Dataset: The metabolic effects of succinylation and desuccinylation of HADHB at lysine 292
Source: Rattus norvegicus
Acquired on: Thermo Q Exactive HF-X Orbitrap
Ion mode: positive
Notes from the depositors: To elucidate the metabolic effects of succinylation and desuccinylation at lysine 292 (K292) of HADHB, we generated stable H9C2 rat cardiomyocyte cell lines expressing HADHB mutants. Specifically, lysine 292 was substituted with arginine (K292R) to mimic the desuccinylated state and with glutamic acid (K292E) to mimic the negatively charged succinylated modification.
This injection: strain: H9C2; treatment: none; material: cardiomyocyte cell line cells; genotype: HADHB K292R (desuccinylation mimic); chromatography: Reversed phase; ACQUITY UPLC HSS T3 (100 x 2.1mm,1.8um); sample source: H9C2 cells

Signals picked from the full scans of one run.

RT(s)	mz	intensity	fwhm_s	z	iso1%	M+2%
478	104.0993	7.6e5	13	-	-	-
478	496.4184	1.6e6	5	-	-	-
479	413.3247	1.3e6	7	1	26	-
479	408.3671	1.1e6	5	1	28	-
479	104.1170	8.3e5	4	-	-	-
479	391.3431	7.7e5	5	1	28	-
479	809.5866	7.3e5	5	-	-	-
480	994.7284	1.1e6	5	1	51	16
481	950.6958	3.2e6	5	1	53	18
481	971.6291	8.4e5	5	1	56	17
481	911.6306	2.3e6	6	1	47	13
481	927.6024	1.5e6	5	1	46	22
481	955.6552	1.2e6	5	1	50	16
482	906.6732	6.0e6	5	1	57	19
483	867.5977	3.7e6	6	1	49	16
483	883.5756	2.0e6	7	1	56	21
484	823.5743	6.3e6	6	1	48	-
484	839.5466	3.1e6	7	1	46	20
485	779.5486	7.3e6	6	1	56	-
485	781.5718	1.1e6	8	-	-	-
486	795.5264	2.9e6	7	1	50	22
487	730.5725	6.6e6	5	-	-	-
487	735.5213	3.1e6	7	1	38	-
487	731.5666	2.6e6	5	-	-	-
488	751.4913	1.3e6	6	1	45	19
488	686.5389	1.1e6	6	1	33	-
501	969.6664	1.0e6	6	1	48	13
503	925.6482	1.8e6	7	1	59	17
503	964.7099	9.0e5	6	1	51	18
504	920.6813	2.1e6	7	1	50	19
504	941.6188	9.8e5	5	1	47	23
504	881.6185	3.2e6	5	1	52	11
504	897.5911	1.4e6	6	1	47	26
505	837.5902	3.5e6	6	1	48	9
505	876.6655	3.5e6	6	1	52	18
506	832.6340	3.8e6	6	1	54	13
506	853.5596	1.4e6	8	1	50	21
507	793.5664	1.9e6	6	1	44	-
508	788.6113	2.8e6	5	1	41	9
510	85.0765	1.1e6	7	-	-	-
514	369.3525	6.2e6	3	-	-	-
514	113.0711	5.5e6	3	-	-	-
514	123.0794	4.9e6	7	-	-	-
514	140.0819	4.6e6	3	-	-	-
514	83.0609	4.1e6	3	-	-	-
514	150.1027	3.7e6	3	-	-	-
514	112.0507	3.5e6	3	-	-	-
514	85.0402	2.7e6	6	-	-	-
514	137.0459	2.0e6	3	-	-	-
514	88.0762	1.3e6	3	-	-	-
514	165.1138	1.1e6	3	-	-	-
514	95.0607	1.0e6	3	-	-	-
514	122.0718	1.0e6	3	-	-	-
514	114.0664	1.0e6	3	-	-	-
514	722.5171	8.5e5	15	-	-	-
514	114.0917	8.4e5	4	-	-	-
520	85.0765	1.6e6	8	1	4	-
524	742.5307	9.5e6	3	-	-	-
524	939.6537	7.6e6	2	-	-	-
524	101.0715	5.5e6	5	-	-	-
524	934.7096	4.2e6	2	-	-	-
524	111.0919	4.0e6	13	-	-	-
524	98.0716	4.0e6	2	-	-	-
524	890.6803	1.8e6	2	-	-	-
525	102.0916	7.6e6	6	-	-	-
525	144.9824	7.2e6	12	-	-	-
525	120.9663	6.8e6	2	-	-	-
525	689.5612	6.6e6	5	-	-	-
525	722.5070	6.6e6	5	1	49	-
525	720.5520	6.0e6	5	-	-	-
525	774.5363	5.9e6	6	1	54	-
525	731.6095	5.8e6	6	-	-	-
525	766.5710	5.7e6	4	1	49	-
525	834.5927	5.1e6	5	1	50	-
525	701.4141	4.6e6	2	-	-	-
525	79.9901	4.2e6	2	-	-	-
525	102.1281	4.2e6	4	-	-	-
525	716.5644	4.1e6	4	-	-	-
525	454.2924	4.0e6	4	-	-	-
525	146.9801	4.0e6	4	-	-	-
525	704.5247	3.9e6	5	-	-	-
525	772.5860	3.8e6	5	-	-	-
525	116.0820	3.7e6	3	-	-	-
525	675.5461	3.6e6	4	-	-	-
525	84.2838	1.4e6	3	-	-	-
526	756.5537	8.8e6	6	1	42	-
526	164.0664	8.6e6	3	-	-	-
526	140.9853	7.1e6	4	-	-	-
526	776.5559	5.4e6	6	-	-	-
526	744.5572	4.5e6	5	-	-	-
526	185.0216	4.2e6	4	-	-	-
526	717.5913	4.1e6	7	-	-	-
526	702.5613	3.5e6	4	-	-	-
526	82.0229	3.5e6	9	-	-	-
526	196.9515	3.4e6	4	-	-	-
526	241.0260	3.1e6	4	-	-	-
526	252.0193	2.9e6	5	-	-	-
526	78.1734	2.8e6	4	-	-	-
526	480.3090	2.3e6	6	-	-	-
526	78.1758	1.7e6	5	-	-	-
526	358.3685	9.3e6	7	1	21	-
526	240.0275	9.3e6	5	-	-	-
526	121.0236	9.2e6	3	-	-	-
526	198.0168	8.9e6	7	-	-	-
526	478.3284	8.6e6	4	-	-	-
526	391.7791	8.3e6	4	-	-	-
526	180.0447	8.1e6	5	-	-	-
526	402.7354	7.9e6	4	1	21	-
526	118.0473	7.9e6	7	-	-	-
526	354.9914	6.3e6	3	-	-	-
526	372.9636	6.3e6	3	-	-	-
526	102.5325	6.3e6	3	-	-	-
526	406.7469	6.2e6	6	2	73	-
526	394.7461	6.0e6	4	-	-	-
526	205.0170	6.0e6	7	-	-	-
526	385.7522	5.7e6	4	-	-	-
526	398.7629	5.2e6	5	-	-	-
526	389.7279	5.0e6	5	-	-	-
526	338.3422	4.7e6	13	-	-	-
526	399.2660	4.7e6	4	-	-	-
526	418.7489	4.6e6	5	2	69	-
526	419.7528	4.6e6	3	-	-	-
526	114.5585	4.6e6	3	-	-	-
526	137.5298	4.5e6	25	-	-	-
526	270.3154	4.3e6	4	-	-	-
526	154.9783	4.3e6	4	-	-	-
526	237.9447	4.2e6	10	-	-	-
526	143.9813	4.1e6	4	-	-	-
526	91.0093	4.0e6	3	-	-	-
526	241.0498	3.6e6	5	-	-	-
526	134.5298	3.6e6	3	-	-	-
526	329.9370	3.5e6	5	-	-	-
526	242.2842	3.4e6	4	-	-	-
526	209.0133	3.3e6	4	-	-	-
526	158.9729	3.3e6	4	-	-	-
526	729.5954	3.3e6	4	-	-	-
526	284.2951	3.2e6	6	-	-	-
526	195.0316	3.1e6	4	-	-	-
526	464.3146	3.1e6	4	-	-	-
526	160.9840	3.1e6	5	-	-	-
526	195.0206	3.0e6	5	-	-	-
526	92.5041	3.0e6	4	-	-	-
526	308.0902	2.9e6	5	-	-	-
526	163.9902	2.9e6	5	-	-	-
526	371.2639	2.9e6	4	-	-	-
526	438.2988	2.7e6	4	-	-	-
526	289.1386	2.6e6	6	-	-	-
526	98.9619	2.3e6	7	-	-	-
526	117.9599	2.0e6	7	-	-	-
526	432.7606	2.0e6	6	-	-	-
526	270.2788	1.8e6	4	-	-	-
526	138.1281	1.5e6	4	-	-	-
527	344.2626	3.8e6	8	-	-	-
527	100.5105	3.7e6	7	-	-	-
527	149.5055	3.3e6	12	-	-	-
527	217.9794	2.3e6	9	-	-	-
527	148.0601	1.9e6	13	-	-	-
527	678.5086	1.5e6	4	-	-	-
528	369.3529	9.2e6	14	1	37	-
528	84.0448	8.0e6	56	-	-	-
528	206.9915	5.1e6	8	-	-	-
528	116.0155	3.1e6	7	-	-	-
528	310.1622	2.7e6	4	-	-	-
528	98.5157	2.0e6	6	-	-	-
528	115.0869	1.7e6	21	-	-	-
529	204.9950	7.3e6	19	-	-	-
529	90.0555	6.0e6	52	-	-	-
529	93.5042	2.7e6	7	-	-	-
529	94.5029	2.0e6	4	-	-	-
529	171.0761	1.6e6	5	-	-	-
529	95.0609	1.6e6	8	-	-	-
529	339.3454	1.3e6	4	-	-	-
529	129.5358	1.2e6	10	-	-	-
529	130.4921	6.9e6	37	-	-	-
529	115.0160	6.4e6	7	-	-	-
529	110.0111	5.9e6	10	-	-	-
529	208.9909	3.1e6	11	-	-	-
529	139.1461	3.0e6	20	-	-	-
530	146.1655	3.2e6	12	-	-	-
530	227.1257	2.8e6	21	-	-	-
530	150.0052	2.6e6	21	-	-	-
530	612.1816	1.4e6	6	-	-	-
530	91.0547	1.4e6	9	-	-	-
530	122.0600	1.1e6	4	-	-	-
531	112.1124	2.0e6	37	-	-	-
531	137.0375	1.5e6	13	-	-	-
531	162.9842	1.2e6	3	-	-	-
532	147.0309	4.0e6	28	-	-	-
532	236.9569	3.2e6	14	-	-	-
532	139.4970	2.8e6	10	-	-	-
532	160.0105	1.9e6	19	-	-	-
532	166.9547	1.2e6	7	-	-	-
532	109.0653	1.2e6	5	-	-	-
532	99.0443	1.1e6	7	-	-	-
533	80.0500	9.1e6	8	-	-	-
533	185.1149	8.9e6	37	1	11	-
533	165.9829	6.1e6	39	-	-	-
533	150.5055	3.6e6	17	-	-	-
533	166.0862	2.9e6	26	-	-	-
533	151.5070	2.4e6	7	-	-	-
